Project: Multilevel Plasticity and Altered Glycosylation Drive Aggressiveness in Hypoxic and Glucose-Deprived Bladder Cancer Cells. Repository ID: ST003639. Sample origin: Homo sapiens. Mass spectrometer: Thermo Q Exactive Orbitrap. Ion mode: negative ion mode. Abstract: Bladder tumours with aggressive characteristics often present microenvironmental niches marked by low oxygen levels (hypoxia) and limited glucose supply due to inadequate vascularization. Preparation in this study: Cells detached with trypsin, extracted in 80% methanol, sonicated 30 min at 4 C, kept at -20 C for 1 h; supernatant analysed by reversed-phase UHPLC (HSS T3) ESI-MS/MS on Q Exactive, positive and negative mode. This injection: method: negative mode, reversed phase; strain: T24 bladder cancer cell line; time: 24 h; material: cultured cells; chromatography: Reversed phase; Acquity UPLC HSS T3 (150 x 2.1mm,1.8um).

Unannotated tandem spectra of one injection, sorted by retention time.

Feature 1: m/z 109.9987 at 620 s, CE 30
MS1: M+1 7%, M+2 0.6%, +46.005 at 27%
strong (>30%): 109.9987
weak (<5%): 52.1623 92.6272 103.0028 104.3340

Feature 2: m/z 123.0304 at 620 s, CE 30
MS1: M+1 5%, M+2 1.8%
strong (>30%): 96.0195
medium (5-30%): 68.1774 81.9960 82.6588 88.9536 92.6268

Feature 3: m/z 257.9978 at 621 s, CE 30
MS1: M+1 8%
strong (>30%): 165.0371 237.9919
medium (5-30%): 61.9208 165.0861

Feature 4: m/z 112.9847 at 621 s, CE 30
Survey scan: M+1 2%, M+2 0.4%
strong (>30%): 68.9946
weak (<5%): 112.9848

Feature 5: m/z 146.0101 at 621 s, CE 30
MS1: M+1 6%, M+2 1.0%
strong (>30%): 61.9872
medium (5-30%): 146.0107
weak (<5%): 65.9972 94.0037

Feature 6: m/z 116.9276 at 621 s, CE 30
strong (>30%): 116.9277
medium (5-30%): 66.0086 99.9248
weak (<5%): 90.0088 100.9247 103.8646

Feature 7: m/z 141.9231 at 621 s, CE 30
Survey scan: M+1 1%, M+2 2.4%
strong (>30%): 99.9248
medium (5-30%): 100.9251 109.9330
weak (<5%): 141.9235

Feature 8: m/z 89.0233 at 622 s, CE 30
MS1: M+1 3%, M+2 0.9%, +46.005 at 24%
strong (>30%): 89.0234
medium (5-30%): 71.0128 82.5581 85.8362

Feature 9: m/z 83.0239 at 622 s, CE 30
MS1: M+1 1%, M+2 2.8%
strong (>30%): 83.0240
medium (5-30%): 66.9578
weak (<5%): 59.0740

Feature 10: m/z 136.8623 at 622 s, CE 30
strong (>30%): 136.8624
medium (5-30%): 65.0134 66.0086 93.0192 93.0337 99.9248

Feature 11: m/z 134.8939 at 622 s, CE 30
strong (>30%): 134.8940
weak (<5%): 99.9247

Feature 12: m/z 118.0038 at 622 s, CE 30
strong (>30%): 66.0086
medium (5-30%): 100.9250 118.0045
weak (<5%): 98.0748 101.9229

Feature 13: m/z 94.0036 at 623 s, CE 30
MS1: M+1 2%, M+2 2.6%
strong (>30%): 53.0146 66.0086 79.9560 94.0037

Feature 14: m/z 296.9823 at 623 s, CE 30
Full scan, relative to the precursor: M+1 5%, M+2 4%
strong (>30%): 68.9946 112.9847
medium (5-30%): 123.1393 155.9680 165.0151 165.0341

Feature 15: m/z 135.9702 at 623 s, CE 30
strong (>30%): 66.0084 135.9702
medium (5-30%): 65.0132 65.9971 78.9144 80.9637 93.0194 99.9247 100.9249 109.0513

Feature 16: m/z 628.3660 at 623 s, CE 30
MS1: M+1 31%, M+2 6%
strong (>30%): 61.9872
medium (5-30%): 59.9106 64.8947 162.9612 165.0446 166.8718 172.8471 341.3402 474.0008

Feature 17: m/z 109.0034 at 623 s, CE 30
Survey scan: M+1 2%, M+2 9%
strong (>30%): 50.3110 53.6344 66.0084 68.1624 81.9922 82.8523 92.6392

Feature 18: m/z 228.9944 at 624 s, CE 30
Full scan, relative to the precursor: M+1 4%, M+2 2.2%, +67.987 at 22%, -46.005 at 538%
strong (>30%): 112.9847
medium (5-30%): 68.9945 145.8481 165.0417 165.0885 182.9883 205.9799

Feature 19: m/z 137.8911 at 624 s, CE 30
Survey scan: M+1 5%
strong (>30%): 96.9592 137.8909
medium (5-30%): 77.9644 80.9641 88.0242 100.9251 108.0209

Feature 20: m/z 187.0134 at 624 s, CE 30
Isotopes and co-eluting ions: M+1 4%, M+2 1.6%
strong (>30%): 102.6537 165.0340

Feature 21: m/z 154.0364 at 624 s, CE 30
strong (>30%): 85.0033 87.9994 127.0255
medium (5-30%): 66.0083 103.9945 141.1545 154.0363
weak (<5%): 69.0753 141.0773

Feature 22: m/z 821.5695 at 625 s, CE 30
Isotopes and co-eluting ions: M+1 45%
strong (>30%): 61.9871
medium (5-30%): 281.2500
weak (<5%): 69.8934 94.0033 171.8820 483.8232 490.5953 698.7478 788.1149

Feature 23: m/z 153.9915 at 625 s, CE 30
strong (>30%): 85.0032 87.9994 127.0254 153.9917
medium (5-30%): 107.9773
weak (<5%): 93.9929

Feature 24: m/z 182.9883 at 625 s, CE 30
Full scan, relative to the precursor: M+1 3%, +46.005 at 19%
strong (>30%): 68.9946 112.9847
weak (<5%): 165.0375

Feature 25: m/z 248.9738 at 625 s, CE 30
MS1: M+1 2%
strong (>30%): 248.9729
medium (5-30%): 59.9121 165.0360 165.0601

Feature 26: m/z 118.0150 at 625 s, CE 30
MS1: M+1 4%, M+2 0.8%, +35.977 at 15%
strong (>30%): 66.0086 118.0150
medium (5-30%): 100.9248
weak (<5%): 60.0194 82.8923 101.9230

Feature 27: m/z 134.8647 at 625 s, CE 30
strong (>30%): 99.9248 134.8651

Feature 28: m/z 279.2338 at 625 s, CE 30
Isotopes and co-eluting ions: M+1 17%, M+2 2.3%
strong (>30%): 279.2339
weak (<5%): 126.9306 165.0410 165.0898

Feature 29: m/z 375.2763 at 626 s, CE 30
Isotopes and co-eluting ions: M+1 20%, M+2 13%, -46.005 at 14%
strong (>30%): 55.7222 60.6146 63.8228 65.3086 72.6521 79.1265 92.6288 96.3665 117.9785 126.6429 130.8281 142.7201 165.0432 199.2892

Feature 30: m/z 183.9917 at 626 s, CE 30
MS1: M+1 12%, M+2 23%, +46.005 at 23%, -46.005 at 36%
strong (>30%): 68.9945 90.0088 112.9845 113.9880
medium (5-30%): 69.9978 118.9910 164.9889 165.0328

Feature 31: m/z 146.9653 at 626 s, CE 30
strong (>30%): 61.9871

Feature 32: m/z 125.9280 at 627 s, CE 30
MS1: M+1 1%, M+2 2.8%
strong (>30%): 125.9281
weak (<5%): 56.3214 67.3790 77.6628 92.3591 92.6288

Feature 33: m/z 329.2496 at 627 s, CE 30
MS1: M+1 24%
strong (>30%): 329.2497
medium (5-30%): 59.0125 153.8835 165.0388 229.9842 285.2605
weak (<5%): 61.9802 104.0697 110.1044 150.8643 181.9223

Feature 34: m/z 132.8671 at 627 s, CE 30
strong (>30%): 68.9946 132.8672
medium (5-30%): 112.9846 115.9199
weak (<5%): 55.9258 115.0028

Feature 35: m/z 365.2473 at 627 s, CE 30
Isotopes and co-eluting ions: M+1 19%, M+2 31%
strong (>30%): 55.2429 98.2368 114.7971 165.0341 264.3250

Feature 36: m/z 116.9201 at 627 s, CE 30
strong (>30%): 66.0085 99.9248
medium (5-30%): 90.0088 100.9248
weak (<5%): 73.0283

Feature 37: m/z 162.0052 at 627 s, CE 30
strong (>30%): 115.9199
medium (5-30%): 61.9872 66.0085 116.9200 118.0152 118.9920

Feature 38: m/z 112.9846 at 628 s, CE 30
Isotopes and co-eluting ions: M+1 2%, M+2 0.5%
strong (>30%): 68.9946
weak (<5%): 112.9847

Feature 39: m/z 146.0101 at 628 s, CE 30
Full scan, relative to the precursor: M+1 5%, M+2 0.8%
strong (>30%): 61.9871
medium (5-30%): 146.0105
weak (<5%): 94.0034

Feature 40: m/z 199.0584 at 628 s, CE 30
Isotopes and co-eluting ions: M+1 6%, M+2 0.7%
strong (>30%): 61.9871
weak (<5%): 51.9004 81.9705 94.0101 136.8623 158.1712 165.0360

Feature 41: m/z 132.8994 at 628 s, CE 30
strong (>30%): 68.9946 115.9199 132.8994
medium (5-30%): 112.9846
weak (<5%): 61.0206 90.0090 106.0027 106.0401 115.0028

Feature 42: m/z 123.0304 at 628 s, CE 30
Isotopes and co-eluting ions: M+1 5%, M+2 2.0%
strong (>30%): 96.0193
medium (5-30%): 65.9971 67.9469 79.9562

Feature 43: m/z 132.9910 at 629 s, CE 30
strong (>30%): 68.9945 112.9849
medium (5-30%): 115.9198
weak (<5%): 51.9154 65.0133 71.0127 90.0086 106.0040 115.0024 126.9793

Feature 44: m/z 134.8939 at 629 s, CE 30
strong (>30%): 134.8940
weak (<5%): 99.9248 122.9917

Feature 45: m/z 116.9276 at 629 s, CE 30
strong (>30%): 116.9277
medium (5-30%): 66.0086 99.9248
weak (<5%): 73.0281 90.0085 100.9249

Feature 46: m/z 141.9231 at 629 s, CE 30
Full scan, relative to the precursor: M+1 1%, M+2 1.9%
strong (>30%): 99.9248
medium (5-30%): 100.9248 109.9329
weak (<5%): 141.9233

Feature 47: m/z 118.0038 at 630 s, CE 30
strong (>30%): 66.0085
medium (5-30%): 100.9250 118.0040
weak (<5%): 75.9869 87.9220 101.9233

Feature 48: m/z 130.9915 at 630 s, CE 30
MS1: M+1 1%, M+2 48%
strong (>30%): 61.9872
weak (<5%): 65.9974 115.9201 130.9916

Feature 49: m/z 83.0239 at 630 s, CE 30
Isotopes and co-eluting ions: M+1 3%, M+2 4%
strong (>30%): 83.0240
medium (5-30%): 66.9580

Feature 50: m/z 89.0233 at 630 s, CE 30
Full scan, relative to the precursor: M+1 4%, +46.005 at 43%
strong (>30%): 89.0232
medium (5-30%): 50.8374 51.5131 57.9184 75.4364

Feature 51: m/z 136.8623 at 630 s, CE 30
strong (>30%): 99.9247 136.8623
medium (5-30%): 65.0132 65.9971 66.0084 80.9641 93.0201

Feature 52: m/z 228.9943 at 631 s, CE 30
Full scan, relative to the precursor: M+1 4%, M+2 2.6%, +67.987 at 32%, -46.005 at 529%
strong (>30%): 112.9845
medium (5-30%): 68.9944 89.9984 104.0418 135.0021 165.0349 182.9880

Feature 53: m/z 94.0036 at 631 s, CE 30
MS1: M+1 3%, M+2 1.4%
strong (>30%): 53.8216 56.3947 60.2848 66.0083 66.2682 68.9174 92.3963 94.0036
medium (5-30%): 53.7177

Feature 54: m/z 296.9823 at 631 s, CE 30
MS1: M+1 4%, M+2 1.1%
strong (>30%): 68.9945 112.9847
medium (5-30%): 60.0573 165.0199 165.0332 212.1650 274.3179 277.2512 282.8476

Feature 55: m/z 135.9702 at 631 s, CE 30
strong (>30%): 135.9702
medium (5-30%): 65.0131 66.0084 80.9643 93.0195 99.9247 100.9250
weak (<5%): 79.9564 83.8822

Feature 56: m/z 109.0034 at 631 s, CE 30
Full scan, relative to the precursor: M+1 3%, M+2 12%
strong (>30%): 56.8019 63.3195 63.5069 81.9921 82.5477 98.6471 109.0042

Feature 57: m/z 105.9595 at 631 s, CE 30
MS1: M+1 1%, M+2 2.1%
strong (>30%): 105.9596
medium (5-30%): 65.0132
weak (<5%): 50.9122 54.0274 66.0004 73.9065 93.9245

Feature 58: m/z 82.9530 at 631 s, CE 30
strong (>30%): 82.9530
medium (5-30%): 66.9579

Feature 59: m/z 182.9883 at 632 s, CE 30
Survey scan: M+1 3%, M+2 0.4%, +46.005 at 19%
strong (>30%): 68.9946 112.9847

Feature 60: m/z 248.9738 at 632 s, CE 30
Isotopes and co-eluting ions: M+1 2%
strong (>30%): 248.9747
medium (5-30%): 94.0683 108.0458 165.0094 165.0211
